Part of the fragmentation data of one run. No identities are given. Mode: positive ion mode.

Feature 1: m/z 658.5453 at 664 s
273.991:45 316.178:53 335.879:43 375.136:43 380.241:42 475.875:49 523.085:71 543.154:42 545.039:56 553.803:54 558.835:69 575.156:100 575.942:71 600.365:47 640.110:81 640.444:92 641.010:61 641.247:55

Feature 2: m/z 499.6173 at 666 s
300.866:8 332.922:7 333.835:14 334.877:36 336.920:36 361.053:15 408.116:7 416.273:7 416.512:15 417.020:100 417.966:14 418.714:10 418.947:17 428.053:17 445.354:12 478.178:14 479.741:9 480.959:7

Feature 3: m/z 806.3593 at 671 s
265.003:3 265.924:7 283.988:5 383.978:76 384.951:13 386.012:3 401.907:3 479.250:3 545.097:28 546.101:9 547.168:4 591.195:14 592.220:9 645.209:100 646.239:20 647.246:4 787.414:5 804.116:5

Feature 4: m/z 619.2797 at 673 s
238.961:5 255.897:2 335.047:4 361.059:6 361.866:5 437.022:3 499.174:100 500.246:21 501.258:7 530.303:3 537.131:7 539.151:15 540.273:4 544.087:2 565.259:2 603.258:5

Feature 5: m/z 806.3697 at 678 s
383.980:100 457.147:40 503.085:46 549.316:67 552.084:40 591.242:87 593.191:51 612.287:49 645.101:45 645.310:71 647.272:41 722.989:76 724.060:41 743.553:49 747.467:49 754.233:47 759.928:93 804.529:50

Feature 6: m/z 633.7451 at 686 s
311.959:9 335.021:10 339.023:9 386.992:16 421.053:8 437.001:100 457.991:11 491.203:8 512.241:9 533.209:11 551.258:9 552.258:10 565.116:9 579.709:9 587.139:9 589.022:15 614.286:10 617.184:22

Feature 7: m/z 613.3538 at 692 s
216.866:3 294.806:3 306.958:3 326.955:4 371.108:3 410.864:7 461.041:16 530.662:8 531.091:100 532.072:62 532.840:4 533.078:7 577.454:3 594.999:4 595.395:5 596.776:4 597.112:21 598.209:3

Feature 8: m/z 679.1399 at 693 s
408.982:2 461.005:17 461.987:4 463.011:3 579.131:3 580.198:2 595.423:2 597.217:57 597.764:3 598.176:29 599.097:8 675.388:3 677.446:100

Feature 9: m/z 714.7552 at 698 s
309.992:2 365.995:3 433.086:5 623.358:4 624.334:2 640.367:41 641.358:21 666.372:3 694.524:4 695.237:4 695.556:6 696.381:100 696.870:7 697.345:33

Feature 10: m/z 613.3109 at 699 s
313.974:36 333.950:51 339.016:29 339.238:42 341.866:36 455.164:39 523.249:52 527.170:27 533.038:90 567.207:43 576.597:34 577.423:100 578.266:31 593.423:62 594.270:66 595.364:45 596.446:28 597.286:44

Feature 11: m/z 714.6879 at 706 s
309.931:4 432.027:4 433.077:24 434.029:5 438.955:4 543.172:4 552.249:4 576.995:5 640.330:24 641.302:29 695.194:6 695.615:12 696.395:100 696.905:8 697.394:49 699.342:6 705.406:5 706.464:4

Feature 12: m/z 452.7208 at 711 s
172.113:6 184.072:4 310.260:10 311.253:3 312.211:100 313.229:27

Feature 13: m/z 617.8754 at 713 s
253.932:27 286.991:22 313.086:24 361.096:29 420.209:28 447.011:21 451.959:32 484.989:63 497.022:21 499.287:20 524.334:24 534.936:22 537.068:79 573.255:23 576.427:28 601.115:100 601.298:22 602.347:21

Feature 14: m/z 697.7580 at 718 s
236.991:7 361.899:8 364.053:7 365.244:6 429.081:13 551.492:8 570.209:5 587.178:6 614.661:8 638.349:14 645.634:6 662.599:40 663.547:13 678.149:12 680.573:100 680.950:5 681.445:31 681.693:16

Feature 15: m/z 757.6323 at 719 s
316.085:40 330.928:34 374.241:40 471.022:41 475.240:36 503.166:56 504.804:37 617.400:95 618.461:100 645.178:55 674.317:54 675.100:48 676.203:52 685.440:35 687.272:43 720.361:40 728.317:34 739.181:44

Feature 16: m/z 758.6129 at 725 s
283.053:17 319.172:11 331.117:11 342.995:17 427.241:13 436.008:10 486.992:14 501.174:14 502.264:12 608.491:16 614.178:11 617.439:100 618.334:11 618.535:23 619.502:28 636.804:16 741.547:12 742.127:11

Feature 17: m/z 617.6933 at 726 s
298.937:21 350.178:25 361.929:18 393.129:26 460.897:26 469.022:26 479.176:20 485.050:28 500.166:27 514.928:20 535.993:35 536.353:20 537.199:100 587.459:20 598.476:21 599.249:52 600.959:18 601.214:37

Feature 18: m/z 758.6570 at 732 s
311.916:25 319.089:41 401.070:100 462.930:29 489.116:25 501.077:24 501.269:68 502.004:30 551.449:48 569.432:25 617.424:89 618.494:85 676.243:31 676.890:24 686.371:33 703.354:54 738.855:25 741.347:45

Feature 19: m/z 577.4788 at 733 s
495.131:100 496.075:26 497.081:12

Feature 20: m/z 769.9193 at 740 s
314.942:12 481.329:8 488.106:10 489.177:67 490.099:9 491.148:8 513.166:74 514.171:27 515.217:100 597.361:35 598.452:20 599.391:29 613.774:8 688.208:9 688.362:8 751.383:14 753.489:8 768.231:14

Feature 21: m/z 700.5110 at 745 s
283.114:7 357.020:6 417.054:13 418.077:6 424.156:9 429.120:14 527.126:7 640.399:7 664.612:14 665.374:14 670.326:6 680.573:32 680.827:6 681.228:10 681.620:23 682.610:100 683.374:18 683.666:41

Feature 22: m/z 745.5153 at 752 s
306.998:3 354.999:10 463.104:100 464.059:20 464.208:3 465.114:4 489.169:12 572.147:3 588.397:4 599.350:3 603.294:3 630.053:3 662.744:3 700.260:3 700.680:4 727.376:6 729.615:4 743.535:3

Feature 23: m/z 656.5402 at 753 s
187.928:14 283.209:17 311.865:12 318.998:14 375.047:32 459.018:24 481.203:33 529.248:20 571.976:13 573.089:100 573.804:13 574.044:27 575.038:38 595.147:12 600.147:23 626.397:18 637.773:22 638.295:15

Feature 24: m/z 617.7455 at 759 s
243.897:80 297.154:63 297.929:73 304.053:48 308.961:47 360.871:65 390.116:66 413.116:69 432.401:51 459.960:58 499.162:62 519.055:100 534.881:51 537.087:56 585.335:45 590.085:86 600.400:51 601.425:45

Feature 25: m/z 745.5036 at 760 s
368.257:8 461.123:9 463.116:100 464.050:18 487.110:6 489.183:11 573.429:7 575.128:8 603.481:20 663.179:6 673.397:8 681.647:7 689.278:7 700.478:10 701.585:6 727.532:25 728.571:11 729.317:7

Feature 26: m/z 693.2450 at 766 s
349.928:13 394.778:12 401.183:11 427.055:13 514.087:24 550.410:22 551.409:49 579.171:53 580.111:100 581.154:26 611.085:40 611.268:33 611.860:16 612.208:79 613.167:38 614.198:21 645.469:10 691.448:12

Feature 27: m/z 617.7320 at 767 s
279.905:12 313.228:13 335.009:22 338.989:50 339.207:17 361.058:100 362.093:30 402.804:20 455.209:13 490.272:14 505.991:11 544.022:12 560.178:15 598.491:20 599.087:13 599.454:22 600.208:25 601.267:37

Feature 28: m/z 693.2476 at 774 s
337.022:41 372.916:42 391.247:28 396.147:48 409.084:29 437.116:32 441.102:59 535.334:39 550.429:34 551.354:100 552.479:40 553.320:30 571.252:33 588.055:32 647.430:60 650.179:34 673.424:39 691.440:31

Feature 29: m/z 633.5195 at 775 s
277.869:18 293.928:28 334.984:21 436.866:26 488.210:23 528.179:19 551.190:47 572.363:24 574.272:32 576.240:30 588.306:29 601.227:100 602.060:39 614.088:18 614.495:22 615.619:23 617.426:69 631.294:22

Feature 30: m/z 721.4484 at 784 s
298.053:15 348.959:13 379.021:9 397.026:100 397.305:10 398.112:15 463.179:20 464.085:17 520.241:8 547.207:10 579.082:15 636.772:12 638.221:13 639.065:12 702.392:16 703.516:12 719.260:24 719.526:28

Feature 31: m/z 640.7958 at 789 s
283.127:100 284.105:23 311.172:11 339.068:13 358.178:9 364.961:7 427.085:10 471.116:8 487.365:8 553.271:7 554.460:12 557.478:9 574.178:8 579.244:8 603.422:10 607.178:7 622.238:7 623.026:11

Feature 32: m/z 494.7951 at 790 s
173.022:12 214.865:8 270.151:100 271.172:42 298.084:13 299.209:19 342.053:15 352.965:7 410.866:13 412.929:10 416.960:12 423.054:9 433.084:13 448.997:17 449.154:13 467.120:7 477.068:8 479.254:8

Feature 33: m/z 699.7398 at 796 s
311.127:11 383.803:11 393.121:10 418.975:14 443.131:12 513.240:11 617.085:27 618.084:10 618.866:9 629.678:10 638.398:18 646.434:13 667.334:12 672.307:12 680.438:13 681.454:19 682.595:100 683.615:15

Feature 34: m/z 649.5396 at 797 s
338.973:41 350.044:29 407.086:35 422.929:33 447.190:42 448.195:52 448.991:29 509.150:25 566.215:37 566.993:42 567.231:40 603.272:38 605.397:29 612.132:36 615.274:100 631.053:37 632.241:30 632.460:90

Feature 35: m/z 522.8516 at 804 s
145.053:5 210.959:6 251.053:4 257.115:8 268.206:5 270.189:71 271.136:6 296.022:4 298.216:100 299.137:15 301.084:4 364.178:6 424.053:5 438.772:5 439.678:4 442.178:5 453.147:6 478.212:6

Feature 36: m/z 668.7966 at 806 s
195.022:15 283.132:100 287.022:17 311.127:71 317.991:17 335.022:17 363.053:24 463.244:25 466.084:14 494.209:20 557.130:15 585.257:15 607.397:29 623.366:18 632.272:15 632.558:21 633.311:15 654.867:19

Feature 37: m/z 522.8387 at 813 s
172.895:3 208.834:9 213.022:5 270.051:87 270.258:28 271.170:4 272.176:4 283.116:27 298.205:100 299.215:18 311.102:13 351.989:4 353.209:5 383.272:13 438.147:19 451.147:8 504.272:9 506.397:20

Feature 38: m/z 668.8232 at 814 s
283.234:47 311.122:65 317.117:34 357.158:59 436.992:44 473.202:100 499.338:36 520.366:60 539.146:39 542.303:28 553.241:33 554.273:43 557.391:32 571.991:69 573.303:29 592.340:36 612.364:55 637.370:46

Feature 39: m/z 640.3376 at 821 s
227.990:20 242.866:19 324.803:19 388.967:40 412.147:29 465.272:35 513.053:22 529.272:20 553.172:100 557.365:73 596.179:44 600.428:34 603.209:25 605.259:37 606.585:30 612.273:56 622.586:22 624.271:25

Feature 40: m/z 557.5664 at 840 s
239.053:48 269.053:22 270.147:61 284.990:23 295.021:29 311.897:71 365.111:33 401.990:32 450.506:42 451.303:100 459.240:25 473.116:51 475.115:27 475.802:23 501.303:44 513.241:49 540.342:27 541.334:67

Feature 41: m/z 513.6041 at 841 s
190.861:7 228.860:9 256.053:36 274.991:46 297.960:31 366.053:40 398.303:28 399.147:47 410.178:33 427.083:59 469.270:19 494.424:10 495.241:100 498.866:77

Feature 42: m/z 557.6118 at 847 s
301.178:34 305.053:43 327.052:18 330.239:20 340.074:3 343.085:100 370.882:90 371.194:22 459.272:84 460.334:55 539.272:90

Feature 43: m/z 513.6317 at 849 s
227.272:20 256.178:54 260.896:8 269.209:22 283.175:5 382.958:16 424.261:4 432.906:33 493.929:50 495.219:100 495.440:10 496.541:9 497.147:11 497.380:7

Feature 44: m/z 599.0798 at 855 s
279.053:16 344.897:31 384.148:29 430.928:27 473.835:37 489.052:13 495.115:37 507.178:51 511.209:40 516.835:65 527.302:31 538.083:17 539.332:15 553.337:29 580.480:100 594.926:14 597.178:21 597.461:58

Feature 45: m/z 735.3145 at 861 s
385.106:29 386.117:15 386.897:7 501.224:80 502.216:49 503.252:10 518.695:9 519.176:40 519.304:7 520.202:47 652.800:19 653.290:100 653.769:20 653.937:10 654.318:59 654.979:7 655.354:16 730.414:7

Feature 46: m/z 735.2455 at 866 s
385.024:39 501.054:23 502.122:45 502.314:30 518.215:36 519.179:37 520.156:60 533.277:19 576.803:24 651.491:25 652.209:24 653.162:38 654.072:84 654.385:100 654.858:33 655.129:38 713.306:25 733.461:45

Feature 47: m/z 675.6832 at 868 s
327.866:38 377.928:51 417.116:56 419.897:57 447.053:71 451.148:41 471.178:46 502.084:100 517.303:94 541.210:41 543.334:38 555.401:66 572.115:47 587.367:53 593.335:70 606.459:48 628.490:46 658.330:56

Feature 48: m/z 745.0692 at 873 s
607.280:16 608.246:9 663.387:100 664.323:56 664.647:2 665.345:14 666.348:2

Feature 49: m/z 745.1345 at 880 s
496.084:3 553.209:3 607.319:4 608.284:15 645.397:4 663.096:10 663.336:36 663.747:11 664.367:100 664.533:15 664.864:5 665.206:15 665.528:8 666.409:6 675.302:6 675.654:3 676.303:3

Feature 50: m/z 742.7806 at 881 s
607.244:10 608.326:8 662.899:4 663.354:100 664.362:32

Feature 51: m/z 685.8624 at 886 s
255.178:65 271.990:20 406.020:12 484.990:13 486.115:21 491.146:36 516.198:61 523.241:10 543.366:50 545.177:14 558.147:28 605.396:47 625.178:47 653.400:100 666.489:19 667.520:21 668.366:30 669.241:57

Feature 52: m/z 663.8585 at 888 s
220.928:3 286.115:3 321.866:3 395.129:4 406.054:3 406.929:3 451.022:2 474.522:2 495.059:25 496.114:15 496.267:4 549.283:7 551.155:61 552.195:32 553.085:7 607.302:100 608.260:37 608.624:3

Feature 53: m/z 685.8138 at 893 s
304.084:100 354.772:44 361.897:77 429.037:55 503.302:22 515.396:21 524.490:53 535.272:28 599.240:46 603.396:42 604.178:64 627.401:43 627.565:20 639.585:27 652.096:82 667.336:89 668.348:12 670.209:73

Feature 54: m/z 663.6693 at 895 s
227.116:19 407.022:14 463.053:14 493.241:9 495.039:16 496.022:14 513.271:9 551.186:68 552.167:50 553.198:21 572.334:17 580.122:27 607.217:100 607.343:12 608.312:37 609.305:24 616.148:9 630.241:10

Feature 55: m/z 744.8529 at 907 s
271.021:19 360.990:12 387.084:11 397.210:6 552.178:9 608.391:19 611.773:16 616.522:17 662.161:9 662.341:7 663.382:12 664.340:100 665.335:7 665.899:26 667.224:44 683.365:8 708.929:9 710.678:13

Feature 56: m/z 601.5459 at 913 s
333.240:12 348.023:13 348.988:100 349.167:30 349.929:27 359.053:16 458.178:18 459.207:24 461.084:12 470.991:14 473.053:8 487.147:22 500.272:30 513.272:28 520.303:9 534.184:7 543.304:25 584.365:12

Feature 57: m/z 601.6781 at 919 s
220.791:4 275.272:96 291.771:17 346.991:67 348.952:100 349.206:26 362.990:22 366.959:50 376.118:94 434.209:10 470.865:12 485.209:56 515.209:82 541.397:64 558.364:21 583.085:41 583.421:62 597.174:8

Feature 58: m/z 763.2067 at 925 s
414.928:7 486.072:14 503.147:8 529.250:33 530.179:39 544.134:45 546.334:18 546.981:9 547.246:14 548.260:100 588.272:25 594.242:7 647.372:6 681.309:12 681.959:18 682.347:98 697.335:8 705.240:7

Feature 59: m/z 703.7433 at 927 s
225.989:11 249.022:33 284.115:16 324.115:15 418.985:75 506.208:11 569.428:23 570.087:29 570.276:20 571.270:15 587.240:22 601.114:14 607.176:12 622.303:34 637.116:31 641.991:100 645.428:42 658.321:20

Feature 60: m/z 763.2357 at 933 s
397.074:4 414.178:61 433.866:85 517.232:42 529.098:17 533.333:23 548.334:32 561.489:22 659.553:15 681.148:11 681.336:51 682.397:28 718.428:26 719.336:43 719.558:58 747.271:27 761.457:100

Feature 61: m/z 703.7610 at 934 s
361.147:27 374.958:22 388.054:25 438.928:78 524.304:100 561.399:37 563.300:43 572.208:22 573.303:83 604.678:27 616.333:21 622.302:16 626.301:19 635.406:40 644.522:65 659.303:73 684.428:20 687.616:26

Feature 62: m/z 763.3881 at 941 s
561.141:4 681.396:100 682.336:53 683.307:11 684.436:3

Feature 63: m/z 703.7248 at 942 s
242.889:5 249.116:3 262.983:13 376.897:7 418.981:69 420.037:14 525.268:6 569.244:100 570.326:27 571.279:12 591.272:3 621.284:12 621.495:3 625.241:4 641.336:5 642.584:6 685.411:5 701.773:6

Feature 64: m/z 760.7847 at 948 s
360.865:2 546.317:4 546.742:3 561.133:9 561.357:5 664.247:2 680.305:2 680.584:8 681.322:100 681.501:13 682.378:34 683.118:3 683.452:5

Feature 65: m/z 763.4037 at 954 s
279.991:46 410.947:66 438.277:17 480.274:21 504.083:67 517.179:20 549.180:32 560.959:24 619.241:27 675.178:65 680.931:37 682.011:48 682.204:45 683.491:30 699.429:74 709.215:26 736.084:100 761.367:16

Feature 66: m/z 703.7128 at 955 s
255.115:14 308.866:42 376.919:4 418.992:22 500.991:10 503.181:100 561.492:14 563.428:35 569.490:21 587.397:61 590.521:38 621.293:3 622.397:26 639.958:22 684.428:27 685.084:27

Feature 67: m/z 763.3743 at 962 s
523.301:33 627.584:56 682.017:14 701.230:6 702.428:100 721.356:4

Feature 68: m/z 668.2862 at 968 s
586.326:100 587.284:84 587.818:4 588.327:20 589.225:4

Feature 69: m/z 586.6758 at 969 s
427.865:2 474.150:64 475.160:30 476.194:7 530.236:100 530.790:4 531.205:23 532.256:4

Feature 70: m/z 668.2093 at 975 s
214.834:5 272.803:4 311.115:2 502.209:5 532.208:2 537.024:13 539.115:4 558.240:4 586.179:3 586.417:3 587.326:100 588.323:22 588.449:7 589.245:12 625.397:3 649.490:5 651.616:7 666.319:6

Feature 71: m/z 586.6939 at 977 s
215.991:7 227.241:9 254.177:3 284.085:6 313.990:11 335.115:4 371.870:12 455.204:3 474.102:83 475.110:44 476.116:20 501.365:10 514.270:4 530.201:100 532.263:18

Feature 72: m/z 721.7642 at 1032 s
388.772:12 396.996:100 398.178:13 414.771:13 433.084:14 449.073:12 463.147:22 463.959:27 507.178:17 579.465:19 594.335:16 611.117:14 633.928:12 661.215:14 697.867:17 702.522:21 703.334:13 705.259:13

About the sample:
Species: Fungi
Acquired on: amaZon X
Preparation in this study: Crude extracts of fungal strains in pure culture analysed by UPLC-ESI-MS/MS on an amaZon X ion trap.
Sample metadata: method: UPLC-ESI-MS/MS, amaZon X; setting: root endosphere isolate; material: crude extract of pure fungal culture
Study: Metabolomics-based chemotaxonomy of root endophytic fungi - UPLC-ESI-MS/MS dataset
